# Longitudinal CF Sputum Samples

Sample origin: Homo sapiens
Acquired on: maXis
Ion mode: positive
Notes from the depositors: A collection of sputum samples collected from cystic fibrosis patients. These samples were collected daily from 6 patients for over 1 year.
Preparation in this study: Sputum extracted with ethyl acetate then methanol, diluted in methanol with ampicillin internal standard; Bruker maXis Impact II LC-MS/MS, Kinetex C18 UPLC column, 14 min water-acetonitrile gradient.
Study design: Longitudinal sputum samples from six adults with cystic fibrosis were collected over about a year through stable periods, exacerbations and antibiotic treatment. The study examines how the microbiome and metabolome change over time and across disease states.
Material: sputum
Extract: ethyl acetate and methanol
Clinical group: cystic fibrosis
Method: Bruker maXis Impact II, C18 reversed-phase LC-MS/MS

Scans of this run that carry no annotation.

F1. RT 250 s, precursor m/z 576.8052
219.1487 999
120.0802 892
247.1443 448
576.8060 376
564.3117 316
220.1546 220
288.2030 197
362.1991 188
476.2119 170
565.3155 156
361.1877 131
454.2324 122
417.2439 121
230.0743 120
121.0837 108
205.1010 107
214.1262 81
503.7716 80

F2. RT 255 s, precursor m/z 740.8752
740.8687 999
219.1478 511
276.1191 292
696.3503 279
187.0698 228
731.8558 210
120.0809 203
247.1436 201
696.8556 162
220.1526 114
347.1618 110
476.2145 105
201.0854 103
185.1249 100
258.1131 100
477.2266 98
675.3149 95
361.1834 91

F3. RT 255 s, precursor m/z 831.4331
831.4304 999
585.3098 290
584.8179 255
696.4043 156
229.1536 152
665.3633 140
827.1403 132
800.4213 125
500.7721 122
527.7736 117
292.1728 117
656.3497 117
274.1515 116
643.8751 113
828.4186 106
746.7998 105
633.0714 102
583.9718 99

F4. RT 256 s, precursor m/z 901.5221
901.5248 999
528.3031 673
770.4352 422
641.3840 384
657.3399 203
529.2994 174
314.1679 128
387.2234 127
344.1822 117
771.4118 108
480.3077 107
415.2533 105
189.1154 103
363.1840 100
533.5540 99
859.4418 99
639.3364 98
556.2942 97

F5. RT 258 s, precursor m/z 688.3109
159.0904 999
240.0989 360
290.1310 332
318.1876 252
558.2146 242
129.1117 139
685.3417 138
272.1712 136
524.6980 129
343.1439 126
371.1303 125
187.0880 119
130.0689 109
114.0541 106
513.2390 106
371.1641 101
510.2558 101
533.1987 101

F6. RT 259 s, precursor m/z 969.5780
969.5740 999
547.2910 820
743.3960 313
423.2944 165
744.3935 153
548.2895 140
738.4467 105
739.4752 105
316.1683 103
379.2092 103
966.4816 102
324.2281 94
740.6985 93
967.4983 90
141.1070 86
591.9395 80
762.0042 79
866.9639 79

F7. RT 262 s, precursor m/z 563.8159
397.2420 999
351.6914 907
294.1453 830
312.1490 732
302.1509 576
379.2226 471
197.1323 468
407.2357 465
410.9605 452
425.2365 452
408.2432 449
279.0673 375
483.5825 375
159.0882 369
324.9337 360
86.0974 340
525.7356 340
268.1597 334

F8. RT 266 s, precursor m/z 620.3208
207.1122 999
235.1053 821
620.3193 549
564.3156 406
208.1154 333
334.1788 247
565.3220 240
600.8552 146
288.2037 129
393.2927 120
453.7370 120
227.1830 118
464.5500 115
209.1301 113
392.2389 113
212.1472 112
503.2760 109
562.2181 106

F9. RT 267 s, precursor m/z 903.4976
903.4975 999
588.3420 315
441.2699 239
477.2716 223
589.3519 151
213.1632 103
844.0714 88
181.0947 82
443.2763 82
900.9047 81
442.2730 76
882.7675 74
356.7152 73
457.2450 72
683.8586 71
360.2272 69
752.2274 68
728.8369 67

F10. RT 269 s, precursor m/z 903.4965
903.4871 999
477.2686 139
441.2847 128
588.3521 122
894.4747 113
609.3057 109
769.9271 105
171.1071 100
332.1966 97
479.2860 93
843.9534 90
120.0814 89
784.1307 87
572.1887 85
136.0687 83
329.2149 79
589.3645 78
836.0171 78

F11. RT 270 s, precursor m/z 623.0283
540.0090 999
623.0334 848
558.0118 787
477.9882 307
475.9940 227
541.0399 178
542.7064 139
116.0701 138
274.9375 128
558.9822 127
559.0526 125
295.1505 123
183.9818 122
270.1548 122
86.0953 121
495.3415 120
297.9394 118
319.1840 118

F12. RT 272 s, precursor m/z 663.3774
173.1265 999
201.1218 382
591.3461 247
428.2887 243
174.1309 98
375.1649 90
659.3547 79
202.1229 75
457.7481 72
260.1899 70
645.3479 70
636.3549 69
199.1819 56
383.2365 56
331.2345 54
392.1544 52
587.3186 51
288.1566 51

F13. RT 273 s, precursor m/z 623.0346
540.0054 999
623.0308 727
187.1410 506
110.0722 340
477.9904 304
393.9726 241
291.9403 239
329.1808 196
252.1433 195
185.1728 184
558.0153 184
247.1272 172
207.1149 166
213.1604 163
247.1108 152
284.2203 152
412.7430 152
373.9770 149

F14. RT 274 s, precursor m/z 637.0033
219.1501 999
120.0790 693
247.1434 347
517.3041 317
637.0072 230
586.8119 182
522.2972 167
220.1526 127
230.0786 126
631.3362 125
603.3087 110
87.0594 106
507.1856 101
543.2781 99
563.5557 99
333.6946 96
213.0887 96
120.1069 94

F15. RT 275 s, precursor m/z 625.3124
622.0261 999
623.0239 250
187.1486 127
215.1436 91
230.1184 67
243.1339 64
213.1600 59
623.3828 58
456.2394 55
187.1919 49
470.2628 49
365.1696 47
323.1833 45
129.1048 45
328.1878 44
401.6711 42

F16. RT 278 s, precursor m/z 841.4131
841.4042 999
120.0853 198
690.3741 139
276.1166 134
349.1512 127
615.3144 125
835.6839 122
174.0837 116
420.2314 115
790.3555 112
219.0988 109
767.3597 109
811.1482 108
703.8612 105
441.2351 101
577.2584 100
366.6748 99
770.4397 99

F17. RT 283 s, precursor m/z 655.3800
442.2664 999
472.2582 648
359.1746 641
212.1013 494
246.0902 493
443.2649 448
571.3223 418
458.2423 361
572.3240 296
325.1854 262
440.2877 239
360.1783 201
341.2175 189
441.2870 169
509.2623 160
573.3290 158
444.2626 142
427.2415 137

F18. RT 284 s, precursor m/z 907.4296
907.4246 999
862.4174 130
769.3753 61
725.8384 56
756.3661 54
685.9630 52
745.3860 52
898.9310 52
462.1774 50
749.8786 49
862.9272 45
874.1249 45
246.0907 44
546.8162 42
773.4066 42
187.0684 40
835.6531 40
832.8434 39

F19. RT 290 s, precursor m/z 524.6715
160.0427 999
333.0880 349
106.0665 341
114.0383 255
336.1298 215
350.1213 176
161.0500 170
393.1513 164
334.0934 158
192.0851 147
484.1764 135
191.0769 130
259.0633 127
428.5028 127
192.0457 126
277.1620 118
381.1546 116
367.1447 114

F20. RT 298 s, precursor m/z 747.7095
747.7120 999
246.0904 302
742.0377 226
703.3710 223
104.0533 214
741.7071 197
333.1166 164
646.3498 143
661.5731 141
463.1610 138
315.1073 136
604.5391 133
741.3575 133
742.4015 133
562.2485 132
218.0964 125
605.5514 124
565.1330 121

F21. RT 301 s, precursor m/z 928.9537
928.9540 999
288.2060 131
906.4787 77
565.3262 75
373.1822 65
920.4719 63
417.2411 49
705.2988 48
786.4103 48
866.8052 45
762.8835 45
902.7519 44
687.3107 41
835.3291 40
601.2857 40
829.4236 40
304.9378 39
194.0623 39

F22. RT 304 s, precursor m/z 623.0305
623.0276 999
540.0018 702
415.9714 388
477.9897 357
558.0049 294
541.0037 227
86.0976 208
413.9809 162
331.9536 148
457.9954 140
203.1283 123
414.9779 123
189.0874 121
558.9467 119
416.9239 114
288.9998 112
601.8503 111
130.0817 110

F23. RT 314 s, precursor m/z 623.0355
540.0027 999
623.0291 874
558.0212 264
455.9833 193
353.9529 174
477.9788 164
475.9860 156
268.9861 143
415.9741 140
248.9779 130
351.9568 130
412.0132 124
385.6684 121
372.3344 119
304.0174 118
443.2161 118
317.9408 115
490.9444 115

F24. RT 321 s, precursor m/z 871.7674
871.7656 999
345.1891 287
866.1003 243
373.1872 208
374.2013 135
804.0991 108
865.7676 106
707.5856 102
505.2371 97
772.5157 89
775.9304 88
339.2800 87
832.4421 86
842.7587 86
347.1897 80
433.1862 79
798.7033 79
476.2253 76

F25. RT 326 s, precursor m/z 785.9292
605.5504 999
603.5400 639
601.5245 139
184.0732 129
604.5654 107
670.7172 81
357.6853 80
579.4141 77
708.8914 77
208.0087 77
300.1169 75
783.5026 74
506.3047 73
669.7921 72
710.5819 72
429.4741 70
477.2406 70
339.2994 66

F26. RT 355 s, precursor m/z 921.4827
243.1360 999
362.2913 380
791.4355 287
537.2576 253
578.2772 251
123.0513 243
432.1981 237
517.3233 237
437.1904 235
605.5541 235
374.2294 228
86.0988 226
707.0635 226
302.1382 212
642.2183 210
865.4077 206
454.1768 201
761.5696 201

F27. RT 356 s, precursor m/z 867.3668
453.1662 999
605.5565 306
454.1710 285
606.5585 188
455.1653 126
604.5331 117
437.1860 94
441.3164 88
865.1504 76
613.9737 70
189.0679 69
227.1831 69
453.0944 68
739.2462 68
694.8447 66
136.0767 63
755.7959 63
803.8046 63

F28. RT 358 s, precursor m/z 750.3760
437.1903 999
392.2901 420
361.2722 409
438.1964 311
184.0721 205
339.2895 151
669.6843 134
720.6855 132
700.8773 130
708.2893 122
249.1611 119
277.1513 108
746.6132 106
435.2349 105
611.5519 101
201.1643 94
533.2916 90
630.3472 84

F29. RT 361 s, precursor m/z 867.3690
453.1655 999
454.1700 272
605.5416 248
606.5546 180
455.1729 119
743.3698 83
681.5744 83
437.2095 68
215.1397 67
207.9937 65
735.3997 64
666.8649 62
814.5143 60
200.1425 58
229.1185 58
741.4548 55
261.2705 54
356.2072 53

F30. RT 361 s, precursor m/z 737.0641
437.1964 999
184.0704 495
277.1536 165
734.5601 158
454.1726 142
725.9885 122
645.3275 114
339.2770 109
560.3051 105
161.0899 101
348.1859 101
713.1002 100
621.2318 97
275.1236 96
438.1996 93
560.3561 93
539.2841 91
623.7738 88

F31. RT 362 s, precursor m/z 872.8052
343.1962 999
455.1720 544
454.1642 506
453.1669 434
462.2448 397
101.0730 297
215.1372 287
722.3988 242
437.1929 236
187.1458 234
834.1082 221
616.8485 205
774.4240 197
793.4305 185
872.8082 167
794.4365 162
833.7783 154
570.3025 152

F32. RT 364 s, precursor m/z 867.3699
453.1656 999
454.1710 234
455.1686 109
605.5478 49

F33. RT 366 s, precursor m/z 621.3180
249.1589 999
437.1920 562
136.0735 375
277.1460 296
250.1608 285
562.2385 252
97.0983 248
495.7309 248
214.1535 239
345.6844 235
577.5988 235
123.0423 233
519.3276 213
361.2760 209
594.2521 202
119.0861 198
605.3411 195
419.2392 193

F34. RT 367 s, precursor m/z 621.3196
136.0721 999
608.2805 628
585.3802 595
277.1557 538
479.7603 530
540.6901 481
524.2530 461
242.1739 408
529.9602 400
331.2181 387
562.2718 383
105.0656 371
618.0823 371
515.2350 367
245.1602 359
438.9185 347
551.2708 339
437.1805 330

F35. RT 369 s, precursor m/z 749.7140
249.1600 999
277.1535 913
437.1935 873
361.2726 339
136.0762 321
337.1110 270
184.0738 236
749.7131 226
348.1914 208
746.6018 165
518.2999 148
419.2280 129
605.5458 121
747.6167 113
250.1608 107
746.6382 89
438.2000 89
278.1572 88

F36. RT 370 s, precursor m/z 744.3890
249.1586 999
277.1549 533
136.0758 412
184.0758 403
419.2304 379
744.3947 374
605.5527 332
603.5339 330
518.3003 319
161.0879 211
425.1762 210
348.1914 197
278.1585 187
243.1340 179
645.3251 178
595.8193 169
731.3966 157
517.2747 155

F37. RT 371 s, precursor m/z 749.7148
361.2721 999
277.1593 706
136.0765 663
249.1623 652
437.1937 570
749.7075 500
184.0718 485
605.5479 451
747.6132 296
337.1061 254
348.1913 214
746.5896 211
606.5673 207
577.5322 202
389.3087 191
438.1981 181
419.2256 168
392.2832 152

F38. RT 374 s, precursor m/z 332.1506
149.0604 999
105.0331 867
150.0593 172
106.0364 93
215.1039 83
153.0661 70
146.9960 61
214.9048 52
256.8897 51
277.1474 44

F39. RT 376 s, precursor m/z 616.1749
616.1710 999
558.1723 151
557.1624 112
602.1480 95
365.1431 87
424.7795 85
324.9455 82
120.0784 80
559.1718 75
126.0590 74
294.1484 74
444.0113 74
536.1790 74
554.6544 74
214.9132 74
295.1640 73
295.1378 69
509.6546 68

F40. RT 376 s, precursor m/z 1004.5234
414.1689 999
283.1272 793
513.2390 257
415.1771 234
136.0769 223
295.1093 188
910.4863 180
1004.5133 172
866.7992 152
284.1337 152
396.1571 122
416.1651 121
965.5036 117
343.1996 115
866.4707 115
910.8174 108
394.1770 107
701.2926 104

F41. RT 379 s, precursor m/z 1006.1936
283.1275 999
414.1671 984
513.2362 537
415.1719 316
1004.5255 299
136.0763 285
343.2015 229
964.8386 209
910.4746 204
965.1864 188
514.2393 184
295.1136 183
965.5084 179
998.8510 162
866.8004 156
857.4052 153
866.4533 145
1004.1840 135

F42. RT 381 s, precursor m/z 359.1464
149.0583 999
105.0323 331
106.0383 113
134.1122 87
287.9528 56
105.0556 48
187.0727 47
223.0945 43

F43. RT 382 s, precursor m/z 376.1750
149.0587 999
105.0336 329
150.0617 117

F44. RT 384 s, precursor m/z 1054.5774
358.1719 999
471.2529 137
359.1740 135
1054.5675 82
800.2390 60
677.3552 48
172.0285 47
957.4339 46
512.2524 45
881.1579 45
1012.9284 44
244.1174 41
973.9789 41
870.9688 41
553.2153 40
627.5430 40

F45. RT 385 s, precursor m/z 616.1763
616.1749 999
557.1657 240
614.1931 97
558.1654 43
432.1010 31
559.1611 28
555.1678 27
121.0972 26
270.2689 25
166.1616 25
442.1980 25
293.1784 24
523.4987 23
123.0395 22
243.0776 22
499.1436 22
178.1318 21
558.2507 21

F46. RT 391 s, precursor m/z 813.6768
184.0731 999
629.5538 276
207.9948 268
627.5300 187
631.5556 161
204.0883 99
605.5435 99
630.5538 77
292.0979 75
341.3054 55
630.6222 54
725.5012 52
811.5217 50
185.0719 50
311.1464 49
274.0940 46
133.1002 46
632.5612 44

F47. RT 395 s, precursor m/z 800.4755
282.2769 999
184.0741 522
283.2806 249
300.2871 151
185.0782 102
284.2820 75
252.2690 65
605.5443 61
619.5042 59
391.9577 56
797.5544 53
166.0659 51
264.2655 49
546.2297 49
224.1751 48
605.6121 46
295.1508 46
237.1060 45

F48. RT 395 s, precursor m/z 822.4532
322.2710 999
184.0738 280
323.2736 185
633.5844 90
399.9355 82
229.1075 70
305.8692 70
633.6152 69
104.1065 66
414.7479 65
658.2971 60
323.1764 58
314.0897 56
155.0082 53
681.1791 53
523.1760 51
322.1683 50
239.2344 49

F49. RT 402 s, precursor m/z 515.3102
459.2458 999
104.1060 312
313.2785 87
460.2538 82
359.1764 55
515.3132 55
478.2530 53
485.7766 50
479.3317 43

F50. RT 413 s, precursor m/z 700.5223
184.0717 999
337.2708 408
339.2856 202
364.2560 185
561.5202 106
625.2363 101
495.9104 89
271.1702 88
227.0890 85
297.1552 82
166.1621 81
344.3160 81
627.3854 76
407.1716 75
447.1490 75
176.9953 74
96.0853 73
109.1038 71

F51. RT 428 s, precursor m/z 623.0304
623.0384 999
365.1372 798
540.0129 673
283.0122 464
393.9696 390
558.0095 387
333.9492 305
195.0133 299
475.9947 294
621.4883 278
138.0520 265
323.2327 262
371.3655 260
194.1176 228
347.0761 228
556.1688 225
464.2733 223
552.7290 223

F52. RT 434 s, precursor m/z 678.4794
184.0731 999
291.2296 226
678.4824 189
185.0793 102
247.2034 81
165.0885 81
320.2594 80
661.4505 80
133.0943 74
538.2211 67
147.0795 61
209.1141 58
219.1699 54
335.2527 54
97.0979 51
123.0549 50
368.9606 49
286.0713 48

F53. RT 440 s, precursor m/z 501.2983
461.2625 999
443.2503 158
341.3065 123
462.2649 58
145.9995 50

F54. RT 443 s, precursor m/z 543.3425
487.2775 999
488.2805 184
104.1054 178
291.2329 105
529.3664 101
284.2929 73
403.2340 73
522.5292 71
523.5287 68
475.2267 65
470.9342 65
291.2715 61
184.0740 60
543.3393 59
221.1325 56
104.1364 54
212.0457 52
504.5057 52

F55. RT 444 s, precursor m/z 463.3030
463.3005 999
131.0890 103
209.0186 97
299.1676 94
293.3054 91
354.8666 90
416.8294 87
140.1460 86
164.9204 80
365.1674 79
378.1988 79
135.1145 78
255.0050 77
351.1090 71
137.0932 70
421.2107 67
163.0261 65
95.0859 64

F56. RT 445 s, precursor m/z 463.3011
463.3024 999
292.3015 143
265.2542 104
139.0719 84
141.0547 84
111.0423 81
197.9905 76
295.9812 74
117.0679 73
218.9802 73
383.2116 73
136.9376 69
280.9627 69
331.2092 66
189.0015 64
337.1518 64
379.2079 64
245.1384 63

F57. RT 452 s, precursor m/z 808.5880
184.0736 999
207.9983 182
337.2708 105
361.2740 99
627.5361 95
185.0794 93
749.5320 88
625.5052 86
751.5203 71
387.2885 62
510.2903 61
605.5453 60
339.2923 57
672.9230 54
595.4780 54
750.5129 54
665.5861 53
164.9924 49

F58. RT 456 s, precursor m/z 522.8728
341.3040 999
184.0721 435
421.2686 191
267.2639 108
123.1157 97
104.1162 95
339.2863 93
173.0213 91
99.0821 85
521.2686 82
354.2981 76
342.3066 72
123.1365 67
88.0395 65
195.0867 63
287.0662 63
234.1766 60
308.2833 59

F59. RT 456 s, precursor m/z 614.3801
138.0532 999
264.2672 994
520.5089 587
168.0650 491
204.0846 451
186.0757 343
366.1348 303
502.4957 210
265.2706 192
521.5159 178
504.5082 69
205.0893 68
490.4920 67
282.2738 66
139.0592 62
252.2641 59
144.0661 56
126.0548 47

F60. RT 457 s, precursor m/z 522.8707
341.3049 999
184.0741 476
354.2976 192
155.0103 160
521.3402 138
106.0508 116
421.2718 110
390.2592 108
267.2683 104
185.0817 91
173.0323 87
331.2046 82
447.3015 76
295.1424 73
319.1877 72
153.1317 71
481.4963 67
182.0475 67

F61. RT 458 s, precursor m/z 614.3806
264.2666 999
138.0542 715
204.0848 470
520.5054 443
168.0647 423
265.2689 238
502.5002 234
186.0759 215
521.5070 200
126.0563 121
282.2745 111
504.5058 111
503.5011 103
366.1351 94
169.0677 72
505.5168 70
144.0637 62
133.0849 58

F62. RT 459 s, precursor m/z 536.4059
184.0719 999
104.1056 754
536.4016 620
124.9988 304
195.0011 266
86.0985 170
475.2587 131
268.2249 101
284.2943 91
193.1128 86
110.0703 84
240.1161 80
111.1179 79
313.2323 79
210.1140 78
107.0841 77
236.9747 73
196.0005 73

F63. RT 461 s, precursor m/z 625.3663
622.0239 999
264.2686 388
623.0372 277
274.0915 162
282.2787 122
341.3048 94
616.3623 93
168.0624 86
616.8608 84
623.3167 73
502.5003 68
498.0944 65
520.5035 64
133.1054 63
381.2697 63
228.1305 62
313.1554 61
228.9723 59

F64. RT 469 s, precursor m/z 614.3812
264.2674 999
138.0552 749
520.5078 506
168.0664 464
204.0860 363
186.0760 300
366.1409 226
521.5151 220
502.5014 178
126.0543 150
265.2686 126
504.5102 114
490.4982 91
144.0663 76
522.5132 66
503.5009 63
252.2710 57
169.0686 57

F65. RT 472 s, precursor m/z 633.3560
633.3486 999
264.2726 147
366.1438 138
265.1691 95
168.0679 94
138.0503 93
552.8160 86
542.2916 81
471.7937 77
542.3224 76
561.8224 76
257.2141 75
274.0862 75
258.2289 75
218.0856 74
321.2473 72
375.3813 72
538.5206 71

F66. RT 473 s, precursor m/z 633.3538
633.3581 999
138.0544 200
168.0639 180
264.2669 148
542.2910 137
367.1421 125
278.1654 115
552.8453 102
168.0834 92
261.1739 91
421.3043 88
561.8331 83
320.1757 78
449.1393 78
184.0758 77
262.1703 77
473.3053 77
239.1245 76

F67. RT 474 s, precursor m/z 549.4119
447.2905 999
99.1168 882
461.2675 851
291.2243 777
117.0964 746
547.3653 697
157.9462 691
376.3958 685
313.2021 678
234.1436 660
191.1370 654
488.3004 648
389.2454 635
232.1072 617
282.0430 617
204.0782 592
237.1512 537
117.1254 524

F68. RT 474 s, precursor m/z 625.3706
264.2657 999
622.0263 500
616.3647 166
341.2970 164
366.1429 160
623.0309 155
520.5107 105
265.2714 96
497.2560 93
616.8602 89
168.0626 87
282.2821 82
435.2180 81
439.3341 73
274.1004 60
388.1114 57
119.0829 52
582.2595 49

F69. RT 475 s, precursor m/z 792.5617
605.5467 999
184.0719 557
606.5519 393
607.5546 97
352.2832 57
339.2878 57
603.5322 56
341.3008 47
790.6292 41

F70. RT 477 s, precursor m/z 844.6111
184.0714 999
656.5758 182
659.6002 171
263.1487 108
637.8584 94
105.1428 93
411.3128 89
563.3492 89
657.5815 89
125.1312 86
341.3095 81
661.5617 80
824.3499 76
203.1787 74
470.2486 74
300.1604 72
313.3277 72
656.6180 72

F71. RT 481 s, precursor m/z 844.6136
184.0744 999
341.3095 116
496.8704 106
660.6025 94
660.6333 91
656.5615 87
657.5773 87
86.0936 83
492.7323 83
314.0726 81
391.3177 80
655.5873 79
840.4701 78
439.1998 76
479.3262 73
185.0759 71
663.5651 71
228.9895 69

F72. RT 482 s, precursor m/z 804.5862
184.0723 999
185.0777 132
603.5446 68
109.0995 63
538.4152 50
746.3994 46
621.5410 45
802.6811 41

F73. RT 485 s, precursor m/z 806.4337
184.0731 999
806.4359 414
625.5112 230
749.5085 205
146.9857 158
185.0779 124
361.2919 124
81.0704 109
619.5297 87
667.6180 84
207.9975 79
606.5536 78
430.3019 74
605.5762 72
295.1928 70
802.6553 69
369.2826 67
604.5390 64

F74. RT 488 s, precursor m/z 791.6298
184.0728 999
605.5479 912
606.5516 378
185.0752 106
603.5317 73
607.5574 73
788.6134 57
186.0768 48
339.2870 43
